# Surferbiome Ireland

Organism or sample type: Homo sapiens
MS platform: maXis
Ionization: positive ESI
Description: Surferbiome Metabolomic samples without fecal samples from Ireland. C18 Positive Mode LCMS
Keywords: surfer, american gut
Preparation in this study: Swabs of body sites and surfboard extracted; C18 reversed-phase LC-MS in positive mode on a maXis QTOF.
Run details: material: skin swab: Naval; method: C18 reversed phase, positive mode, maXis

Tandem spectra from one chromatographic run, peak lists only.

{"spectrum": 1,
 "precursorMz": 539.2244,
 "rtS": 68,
 "mass": [411.0266, 365.1684, 365.1335, 351.0312, 339.1487, 338.1047, 337.1045, 319.1039, 297.7286, 294.7725, 225.1044, 225.0729, 205.0913, 203.9883, 197.0835, 169.0545, 149.0598, 143.1030],
 "i": [10, 11, 13, 11, 11, 40, 100, 11, 13, 12, 24, 11, 11, 12, 10, 10, 10, 10]}

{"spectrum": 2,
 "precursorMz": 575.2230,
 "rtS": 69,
 "mass": [443.1541, 395.0726, 366.1401, 365.1370, 356.1898, 343.1508, 339.1275, 338.1054, 337.1024, 331.1249, 315.8703, 267.1460, 261.1756, 261.1152, 215.0536, 205.0829, 203.0336, 175.1198],
 "i": [15, 12, 18, 100, 12, 12, 16, 15, 71, 13, 14, 12, 16, 21, 13, 14, 16, 13]}

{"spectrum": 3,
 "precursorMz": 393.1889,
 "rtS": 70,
 "mass": [370.2210, 367.0000, 359.1671, 295.0627, 265.1418, 261.1199, 235.0766, 234.1104, 233.0788, 224.0066, 213.1107, 191.0716, 183.0986, 181.0837, 181.0563, 169.0468, 132.0993, 95.1269],
 "i": [11, 12, 10, 10, 10, 13, 13, 12, 100, 11, 10, 12, 25, 10, 13, 12, 10, 10]}

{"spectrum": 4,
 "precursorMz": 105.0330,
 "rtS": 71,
 "mass": [105.0698, 105.0341, 104.1062, 104.0717],
 "i": [9, 100, 14, 20]}

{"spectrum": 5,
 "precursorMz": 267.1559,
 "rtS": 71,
 "mass": [267.1568, 231.0979, 217.0813, 209.1162, 207.1146, 207.0631, 202.9986, 195.1237, 173.0989, 153.0506, 137.1547, 136.0778, 132.1137, 132.0983, 118.8702, 99.0875, 99.0464, 87.0969],
 "i": [100, 37, 35, 40, 44, 36, 32, 34, 34, 37, 34, 31, 30, 58, 43, 40, 46, 30]}

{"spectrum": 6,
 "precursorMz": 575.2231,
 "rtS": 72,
 "mass": [452.3401, 378.0529, 369.0362, 366.1375, 365.1357, 338.1085, 337.1050, 317.0618, 262.1186, 261.1045, 258.1133, 253.1063, 239.0154, 227.0185, 225.1057, 207.0402, 188.9152, 161.9179],
 "i": [20, 19, 19, 22, 78, 31, 100, 16, 18, 48, 18, 19, 17, 22, 31, 19, 18, 24]}

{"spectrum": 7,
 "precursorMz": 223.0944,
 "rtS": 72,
 "mass": [223.0966, 205.1177, 204.0735, 203.1290, 190.9535, 186.2038, 183.0967, 181.1259, 181.0884, 169.1180, 159.0898, 150.0943, 143.1054, 133.0606, 127.0378, 121.0321, 106.9487, 105.0556],
 "i": [100, 19, 20, 26, 17, 17, 18, 17, 18, 18, 20, 17, 19, 18, 18, 18, 20, 17]}

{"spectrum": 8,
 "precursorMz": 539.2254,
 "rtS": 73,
 "mass": [537.7023, 383.1071, 380.1624, 380.1095, 365.1378, 365.0642, 353.0789, 350.2347, 347.1797, 338.1040, 337.1073, 315.0793, 243.1357, 226.1089, 225.1099, 223.0927, 199.0586, 181.0521],
 "i": [14, 27, 11, 16, 20, 12, 14, 12, 14, 39, 100, 16, 12, 21, 59, 14, 12, 12]}

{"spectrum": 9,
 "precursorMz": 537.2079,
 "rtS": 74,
 "mass": [487.1189, 441.2396, 379.1044, 375.0252, 371.0975, 365.1437, 356.6513, 339.2906, 339.1085, 338.1039, 337.1035, 315.1323, 301.1099, 281.0493, 232.7691, 225.1144, 203.0808, 183.1029],
 "i": [14, 13, 12, 12, 14, 17, 17, 15, 19, 19, 100, 19, 13, 14, 16, 52, 14, 12]}

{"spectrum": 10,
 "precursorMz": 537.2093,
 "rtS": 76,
 "mass": [393.0602, 383.1022, 370.1141, 365.1537, 338.0999, 337.1058, 327.1976, 315.1394, 309.1446, 279.0235, 253.9627, 244.8436, 242.1388, 230.8383, 226.1161, 225.1105, 217.0668, 212.9251],
 "i": [9, 12, 9, 10, 15, 100, 9, 9, 9, 8, 10, 9, 9, 11, 12, 32, 8, 8]}

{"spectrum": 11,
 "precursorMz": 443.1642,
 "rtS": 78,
 "mass": [440.3630, 425.3060, 409.1467, 303.0306, 302.1592, 301.3098, 301.1166, 293.1877, 268.0596, 265.1450, 261.1029, 241.1159, 235.0918, 233.0783, 227.0544, 132.0969, 106.0358, 86.0962],
 "i": [21, 21, 19, 19, 21, 24, 26, 20, 23, 19, 26, 20, 25, 100, 22, 23, 27, 29]}

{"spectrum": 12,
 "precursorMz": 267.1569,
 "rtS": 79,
 "mass": [267.1537, 249.8643, 249.1472, 245.0270, 231.0986, 223.0466, 214.0170, 209.0760, 208.0999, 191.1183, 183.1029, 167.1165, 163.0709, 155.1580, 149.0854, 132.1047, 125.0950, 101.0581],
 "i": [100, 38, 43, 37, 38, 38, 38, 39, 37, 39, 36, 36, 38, 45, 35, 56, 40, 42]}

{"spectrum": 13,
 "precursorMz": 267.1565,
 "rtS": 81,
 "mass": [267.1552, 242.9932, 222.1243, 205.0543, 194.1116, 191.0798, 190.0837, 184.1022, 154.0162, 149.0781, 139.0704, 132.1041, 130.0964, 123.1163, 113.0589, 97.0853, 90.0509, 86.0973],
 "i": [100, 18, 19, 23, 18, 26, 17, 21, 21, 18, 22, 34, 18, 20, 18, 19, 21, 32]}

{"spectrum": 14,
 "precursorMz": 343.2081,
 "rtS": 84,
 "mass": [327.2007, 309.0742, 307.0367, 243.1541, 199.1313, 194.9848, 188.0472, 184.1343, 184.1032, 183.0996, 165.0872, 164.0788, 163.0759, 141.0912, 132.1005, 105.0326, 100.0752, 86.0965],
 "i": [4, 4, 4, 4, 4, 4, 4, 4, 12, 100, 7, 4, 38, 4, 6, 11, 4, 4]}

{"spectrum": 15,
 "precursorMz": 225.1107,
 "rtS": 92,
 "mass": [225.1102, 209.1535, 207.1330, 201.9774, 189.1475, 189.1240, 184.1048, 166.1286, 165.0670, 163.1089, 162.8982, 151.1115, 149.0683, 137.1035, 137.0616, 108.0843, 99.0439, 93.0713],
 "i": [100, 23, 13, 15, 15, 14, 12, 12, 14, 14, 13, 12, 14, 12, 22, 14, 25, 14]}

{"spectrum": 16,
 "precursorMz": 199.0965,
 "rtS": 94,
 "mass": [199.0948, 183.1024, 182.1196, 181.0864, 176.9764, 176.0151, 165.0914, 163.1089, 152.1077, 141.0912, 135.0813, 132.9436, 127.0745, 111.0786, 110.1041, 107.0473, 107.0103, 99.0421],
 "i": [100, 55, 28, 49, 31, 34, 28, 27, 30, 48, 27, 31, 28, 35, 32, 38, 29, 40]}

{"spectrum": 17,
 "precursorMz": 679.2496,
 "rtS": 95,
 "mass": [527.0795, 517.1959, 429.0485, 405.0875, 399.1562, 367.1362, 366.1443, 365.7821, 365.1340, 338.1056, 337.1055, 336.8461, 316.9413, 313.0851, 279.0464, 268.9780, 190.9561, 141.0700],
 "i": [10, 9, 9, 10, 9, 11, 22, 9, 100, 30, 72, 9, 13, 12, 10, 9, 12, 12]}

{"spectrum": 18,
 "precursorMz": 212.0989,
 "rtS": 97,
 "mass": [203.0580, 196.1245, 195.1189, 193.1184, 187.9927, 171.0816, 154.0851, 151.0406, 150.0918, 150.0634, 149.0599, 148.8111, 137.0941, 125.9869, 107.0894, 105.0333, 95.0550, 82.0302],
 "i": [4, 7, 3, 4, 3, 4, 3, 3, 3, 15, 100, 3, 3, 3, 4, 29, 3, 4]}

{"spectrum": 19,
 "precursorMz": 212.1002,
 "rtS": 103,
 "mass": [212.1018, 195.1026, 183.0678, 177.0822, 167.1069, 163.0371, 150.0633, 150.0309, 149.0597, 140.0401, 130.1416, 123.0399, 111.0409, 107.0699, 106.0404, 105.0334, 97.0265, 82.0285],
 "i": [4, 5, 4, 5, 5, 4, 29, 5, 100, 5, 5, 4, 4, 4, 6, 42, 5, 5]}

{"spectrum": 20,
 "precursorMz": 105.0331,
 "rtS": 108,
 "mass": [105.0340, 95.0493],
 "i": [100, 10]}

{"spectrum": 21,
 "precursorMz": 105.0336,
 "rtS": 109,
 "mass": [105.0320, 95.0493],
 "i": [100, 21]}

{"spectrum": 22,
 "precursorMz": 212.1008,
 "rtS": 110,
 "mass": [195.1072, 185.0758, 176.0785, 169.1191, 169.0855, 150.0659, 149.0597, 147.1210, 147.0752, 139.1097, 135.0883, 133.0851, 125.9802, 123.0435, 107.0864, 106.0369, 105.0334, 89.0606],
 "i": [7, 5, 4, 4, 6, 15, 100, 4, 4, 4, 4, 4, 4, 4, 4, 6, 36, 4]}

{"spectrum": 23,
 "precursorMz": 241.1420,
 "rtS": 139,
 "mass": [241.1449, 225.1501, 223.1653, 223.1300, 223.0919, 221.0589, 195.1054, 183.9430, 183.1028, 181.1070, 169.0725, 167.1110, 149.0964, 139.0773, 137.1115, 124.0776, 123.0797, 105.0372],
 "i": [100, 25, 16, 26, 17, 16, 19, 17, 20, 16, 16, 19, 21, 20, 16, 14, 19, 16]}

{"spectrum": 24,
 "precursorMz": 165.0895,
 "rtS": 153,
 "mass": [165.0882, 163.0529, 162.0645, 151.1676, 149.1192, 149.0682, 147.0768, 146.0859, 126.9055, 125.9846, 124.0834, 123.0803, 121.0844, 117.0673, 107.0840, 107.0497, 105.0338, 101.0580],
 "i": [100, 20, 24, 15, 18, 19, 20, 17, 24, 21, 22, 18, 18, 15, 16, 20, 16, 19]}

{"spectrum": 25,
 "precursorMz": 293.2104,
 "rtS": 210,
 "mass": [293.2086, 277.1819, 276.1929, 275.2056, 259.1595, 257.1885, 234.0811, 208.1028, 204.1462, 183.1136, 165.0892, 149.1364, 147.1157, 145.0500, 143.1054, 135.1165, 123.0838, 105.0699],
 "i": [53, 40, 100, 57, 51, 47, 40, 39, 38, 38, 73, 60, 52, 37, 40, 71, 60, 51]}

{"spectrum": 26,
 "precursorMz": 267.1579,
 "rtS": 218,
 "mass": [267.1568, 249.1507, 248.1595, 244.1286, 233.1528, 231.1420, 222.2043, 207.1662, 191.1403, 183.1031, 149.1315, 143.1078, 139.0727, 127.0804, 123.0788, 123.0424, 121.0987, 107.0867],
 "i": [100, 17, 16, 13, 11, 21, 10, 11, 15, 10, 11, 12, 11, 11, 15, 28, 12, 11]}

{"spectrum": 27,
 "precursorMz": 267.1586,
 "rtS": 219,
 "mass": [267.1578, 251.1992, 249.1460, 233.0968, 231.1362, 206.0929, 205.0829, 191.1074, 185.0804, 184.1005, 174.0625, 166.0669, 154.0804, 147.1163, 145.1053, 143.1174, 125.0583, 101.0601],
 "i": [100, 21, 35, 13, 28, 13, 14, 13, 13, 12, 16, 13, 13, 12, 14, 13, 12, 12]}

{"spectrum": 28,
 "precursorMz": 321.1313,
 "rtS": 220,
 "mass": [321.1309, 312.6706, 305.1818, 303.1616, 287.1654, 287.1262, 274.1605, 260.8063, 245.1227, 222.1540, 216.1189, 193.1242, 187.1463, 163.1150, 161.1121, 143.1078, 125.0605, 123.0789],
 "i": [100, 20, 19, 19, 31, 20, 18, 20, 24, 18, 19, 29, 19, 24, 20, 20, 32, 23]}

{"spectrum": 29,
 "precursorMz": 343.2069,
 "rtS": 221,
 "mass": [310.2094, 309.1734, 307.1663, 291.2011, 291.1583, 233.1508, 187.1098, 164.0769, 163.0754, 161.0993, 154.1262, 143.1094, 141.0948, 131.0499, 127.0756, 107.0484, 105.0337, 99.0418],
 "i": [23, 28, 32, 26, 23, 45, 23, 30, 100, 23, 24, 26, 23, 24, 40, 44, 40, 33]}

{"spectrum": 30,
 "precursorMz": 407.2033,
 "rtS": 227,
 "mass": [407.2045, 405.1878, 389.1861, 374.1960, 373.1817, 365.2274, 293.1354, 291.1625, 251.1234, 239.1432, 234.0804, 233.0800, 227.1299, 203.0885, 167.0641, 136.0748, 123.0413, 111.0469],
 "i": [100, 11, 15, 12, 40, 8, 9, 8, 23, 11, 21, 59, 22, 10, 7, 9, 12, 7]}

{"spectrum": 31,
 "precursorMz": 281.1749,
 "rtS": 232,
 "mass": [281.1719, 268.1020, 264.1362, 263.1610, 263.1052, 262.1853, 262.1434, 245.1549, 236.1568, 223.1536, 223.1269, 195.1006, 177.0917, 165.0922, 155.1060, 143.1089, 109.1015, 109.0724],
 "i": [100, 32, 26, 42, 28, 32, 38, 33, 29, 28, 30, 35, 41, 27, 45, 29, 31, 26]}

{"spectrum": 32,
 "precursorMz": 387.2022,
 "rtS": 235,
 "mass": [387.2031, 371.2348, 369.1879, 369.1347, 355.2596, 351.2161, 336.2153, 335.2206, 323.0844, 299.1982, 246.1888, 233.0779, 213.1097, 195.1236, 139.0750, 137.0923, 121.0634, 107.0895],
 "i": [100, 39, 37, 36, 30, 32, 31, 36, 38, 40, 32, 30, 37, 35, 34, 32, 51, 42]}

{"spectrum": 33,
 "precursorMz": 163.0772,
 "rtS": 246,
 "mass": [163.0767, 106.0370, 105.0342],
 "i": [100, 5, 68]}

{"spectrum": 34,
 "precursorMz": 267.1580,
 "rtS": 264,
 "mass": [267.1566, 249.1953, 249.1451, 245.1046, 232.1355, 231.0948, 191.1457, 191.1123, 179.1115, 151.0284, 149.1071, 148.1257, 125.0960, 107.0493, 95.0841, 94.0422, 91.0515, 76.0491],
 "i": [100, 14, 21, 13, 16, 13, 16, 13, 14, 14, 14, 13, 13, 16, 19, 16, 15, 13]}

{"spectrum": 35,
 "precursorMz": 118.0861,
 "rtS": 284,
 "mass": [118.1215, 118.0864, 117.0913, 117.0717],
 "i": [21, 100, 12, 14]}

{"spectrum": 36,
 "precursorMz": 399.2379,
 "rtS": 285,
 "mass": [399.2346, 397.2445, 397.1869, 380.2481, 379.2521, 379.2400, 365.2346, 349.2456, 340.7097, 286.2145, 227.1307, 211.1360, 209.1131, 193.1212, 189.1164, 183.1376, 125.0954, 109.1034],
 "i": [100, 43, 47, 57, 51, 77, 42, 52, 42, 59, 65, 41, 86, 52, 54, 43, 93, 43]}

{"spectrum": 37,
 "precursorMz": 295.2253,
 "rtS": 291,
 "mass": [295.2230, 279.2350, 277.2197, 259.2042, 234.0779, 181.1097, 165.1053, 151.1469, 149.1338, 133.0995, 132.1083, 129.1277, 109.0640, 107.0540, 99.0479, 97.0673, 95.0469, 81.0699],
 "i": [55, 100, 78, 72, 52, 55, 38, 37, 37, 73, 40, 49, 47, 42, 37, 43, 39, 40]}

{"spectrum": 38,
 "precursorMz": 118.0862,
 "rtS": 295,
 "mass": [118.0847, 99.0953, 91.0533],
 "i": [100, 11, 25]}

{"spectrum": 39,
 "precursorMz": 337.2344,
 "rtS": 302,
 "mass": [337.2378, 335.2265, 321.1706, 318.2051, 303.1901, 296.2618, 280.2395, 244.0753, 241.1926, 189.1054, 184.1153, 176.0808, 175.1483, 172.1073, 171.1008, 133.1016, 124.0442, 97.0675],
 "i": [100, 27, 52, 19, 20, 23, 20, 19, 19, 27, 18, 19, 17, 22, 18, 42, 18, 24]}

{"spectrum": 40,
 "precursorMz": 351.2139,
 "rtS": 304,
 "mass": [351.2125, 297.2632, 278.2564, 245.8269, 243.2066, 227.1319, 223.1353, 221.9166, 189.1228, 187.1323, 183.1036, 173.1285, 163.0775, 141.1312, 137.0963, 127.1093, 125.0943, 93.0731],
 "i": [100, 13, 13, 13, 13, 14, 14, 13, 14, 14, 14, 13, 17, 14, 14, 13, 19, 15]}

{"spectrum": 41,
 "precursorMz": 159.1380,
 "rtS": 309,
 "mass": [159.1363, 155.8918, 146.9620, 141.0900, 139.1337, 139.1102, 130.9731, 121.0955, 117.0847, 112.9025, 104.0839, 103.0848, 101.0761, 101.0561, 99.0796, 95.0920, 89.0605, 83.0525],
 "i": [100, 16, 10, 14, 13, 8, 11, 10, 14, 1, 20, 15, 15, 12, 10, 10, 43, 13]}

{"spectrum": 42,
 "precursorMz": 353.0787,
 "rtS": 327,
 "mass": [353.0778, 351.2373, 351.2144, 335.2162, 334.2117, 317.2141, 279.2343, 268.2322, 208.1114, 181.1223, 175.1344, 175.1118, 159.1199, 135.1207, 127.0737, 124.0865, 103.0742, 99.0459],
 "i": [100, 26, 39, 31, 29, 28, 26, 25, 23, 39, 23, 25, 23, 25, 24, 24, 27, 25]}

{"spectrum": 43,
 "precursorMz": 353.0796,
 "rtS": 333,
 "mass": [353.0763, 351.2061, 344.7024, 320.2339, 311.1186, 300.6855, 274.2162, 259.2034, 238.1494, 208.1801, 183.1082, 179.1036, 155.1208, 149.0707, 141.0959, 125.0960, 103.0763, 97.0647],
 "i": [100, 58, 34, 34, 35, 37, 37, 36, 33, 35, 35, 39, 36, 34, 34, 38, 61, 39]}

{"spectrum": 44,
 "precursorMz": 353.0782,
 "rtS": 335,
 "mass": [353.0781, 351.2165, 333.2136, 332.1562, 326.2019, 315.1920, 309.2106, 280.2265, 251.9201, 222.1656, 207.1459, 195.1014, 173.1402, 170.1131, 169.1578, 163.1520, 138.1435, 81.0681],
 "i": [72, 100, 54, 54, 55, 60, 57, 53, 76, 50, 55, 62, 53, 51, 49, 50, 56, 52]}

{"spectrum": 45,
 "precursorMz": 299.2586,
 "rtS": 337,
 "mass": [299.2556, 282.2780, 280.2304, 263.2397, 216.1362, 195.1474, 181.1632, 161.1296, 153.1735, 147.1217, 141.1266, 135.1229, 133.1017, 117.1082, 111.0798, 98.0611, 97.0617, 95.0867],
 "i": [70, 100, 41, 63, 41, 45, 61, 45, 42, 41, 39, 48, 43, 41, 41, 41, 42, 46]}

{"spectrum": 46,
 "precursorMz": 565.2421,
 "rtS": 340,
 "mass": [563.3608, 563.3142, 547.8441, 545.3469, 509.2523, 406.2126, 339.2493, 339.1178, 338.1074, 337.2342, 337.1060, 291.1953, 251.1292, 245.1336, 215.1175, 189.0977, 171.1013, 153.0948],
 "i": [11, 7, 4, 5, 5, 4, 16, 6, 18, 8, 100, 5, 7, 7, 4, 5, 5, 4]}

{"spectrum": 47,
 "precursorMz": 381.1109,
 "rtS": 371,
 "mass": [381.1098, 379.3180, 365.2784, 349.2608, 347.2724, 296.8102, 289.2494, 285.2437, 281.2126, 257.8963, 230.1411, 226.1867, 195.1308, 184.0698, 165.1131, 160.1220, 139.1079, 135.1161],
 "i": [100, 24, 23, 15, 31, 16, 18, 17, 18, 19, 21, 22, 24, 17, 18, 18, 15, 16]}

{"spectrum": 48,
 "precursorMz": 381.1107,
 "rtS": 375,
 "mass": [381.1092, 363.3112, 303.2730, 280.1336, 265.1580, 250.2258, 239.2091, 238.1527, 198.0894, 196.1442, 159.8857, 157.1053, 156.1898, 152.1127, 142.0919, 135.1138, 109.1042, 97.1010],
 "i": [100, 37, 37, 40, 41, 36, 44, 36, 36, 37, 37, 37, 42, 37, 35, 46, 75, 38]}

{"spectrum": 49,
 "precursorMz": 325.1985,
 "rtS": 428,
 "mass": [325.1987, 323.2214, 314.0599, 310.3439, 307.2601, 303.6672, 295.1920, 290.2166, 285.2062, 265.2579, 261.2586, 250.9963, 239.2087, 222.0529, 218.9859, 193.9202, 121.0975, 97.0636],
 "i": [100, 4, 5, 5, 4, 5, 5, 4, 4, 4, 4, 5, 5, 4, 4, 4, 4, 4]}

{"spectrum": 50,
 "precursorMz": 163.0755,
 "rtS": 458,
 "mass": [163.0774, 146.0571, 105.0343, 92.8661],
 "i": [92, 12, 100, 2]}

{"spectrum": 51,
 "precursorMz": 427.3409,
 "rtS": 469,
 "mass": [427.3391, 425.3543, 425.3425, 393.3992, 361.3064, 239.2301, 203.1783, 203.1454, 191.1820, 177.1617, 171.1171, 153.0905, 135.1149, 126.1410, 116.0695, 111.0784, 101.0572, 95.0503],
 "i": [100, 8, 11, 5, 5, 6, 7, 5, 10, 5, 7, 7, 8, 5, 6, 6, 5, 11]}

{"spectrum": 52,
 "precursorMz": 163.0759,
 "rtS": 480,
 "mass": [163.0736, 105.0495, 105.0338],
 "i": [70, 25, 100]}

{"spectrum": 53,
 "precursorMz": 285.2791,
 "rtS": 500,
 "mass": [285.2823, 268.2680, 266.2500, 260.0299, 241.0666, 224.9358, 206.0033, 195.1710, 165.0875, 149.1291, 145.1228, 125.0961, 112.0508, 109.1019, 97.1049, 90.8638, 85.0627, 81.0699],
 "i": [100, 33, 42, 41, 31, 27, 35, 25, 37, 33, 44, 35, 32, 33, 29, 33, 35, 29]}

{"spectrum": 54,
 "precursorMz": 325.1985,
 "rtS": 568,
 "mass": [325.1989, 323.2650, 323.1899, 323.1649, 323.1328, 310.2360, 307.1417, 294.1723, 285.2035, 282.3138, 279.1896, 163.1141, 159.8103, 156.1029, 133.0813, 109.0974, 95.0862, 87.0413],
 "i": [100, 10, 10, 7, 9, 9, 7, 9, 7, 7, 7, 10, 8, 12, 7, 9, 8, 9]}

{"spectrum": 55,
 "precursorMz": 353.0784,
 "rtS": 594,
 "mass": [353.0791, 351.2619, 351.2150, 351.1278, 226.9478, 218.9243, 216.9266, 204.1102, 201.8079, 181.1230, 173.1679, 164.0877, 163.0834, 158.9619, 151.0944, 101.0940, 90.9680, 80.9464],
 "i": [51, 34, 100, 38, 28, 33, 51, 26, 30, 29, 26, 27, 29, 30, 26, 39, 26, 27]}

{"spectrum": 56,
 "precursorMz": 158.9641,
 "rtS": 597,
 "mass": [131.9760, 116.9729, 114.9842, 97.9688, 90.9768, 90.9397, 74.9610],
 "i": [9, 11, 21, 9, 100, 11, 11]}

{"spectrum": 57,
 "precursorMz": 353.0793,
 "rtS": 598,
 "mass": [353.0780, 351.2141, 351.1739, 349.0862, 346.0511, 334.2975, 323.1542, 308.8929, 307.2462, 300.9478, 300.9236, 297.1391, 281.0693, 262.2754, 250.9023, 231.1321, 197.1031, 195.9967],
 "i": [100, 17, 17, 12, 12, 16, 12, 13, 12, 13, 12, 11, 13, 11, 13, 11, 16, 11]}

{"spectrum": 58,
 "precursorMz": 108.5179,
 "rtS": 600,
 "mass": [98.9924, 98.0107, 90.9512, 87.0046, 86.0039, 81.9564, 80.9392],
 "i": [19, 43, 18, 100, 25, 14, 14]}

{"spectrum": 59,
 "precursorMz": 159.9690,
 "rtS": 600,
 "mass": [159.9704, 148.9799, 148.9615, 141.9601, 141.9330, 135.9715, 133.9631, 133.9470, 131.9725, 125.9578, 124.9515, 119.9584, 118.9416, 117.9616, 113.9645, 97.9725, 88.9338, 86.9392],
 "i": [100, 31, 26, 48, 26, 29, 23, 30, 27, 24, 30, 26, 33, 26, 29, 29, 32, 25]}
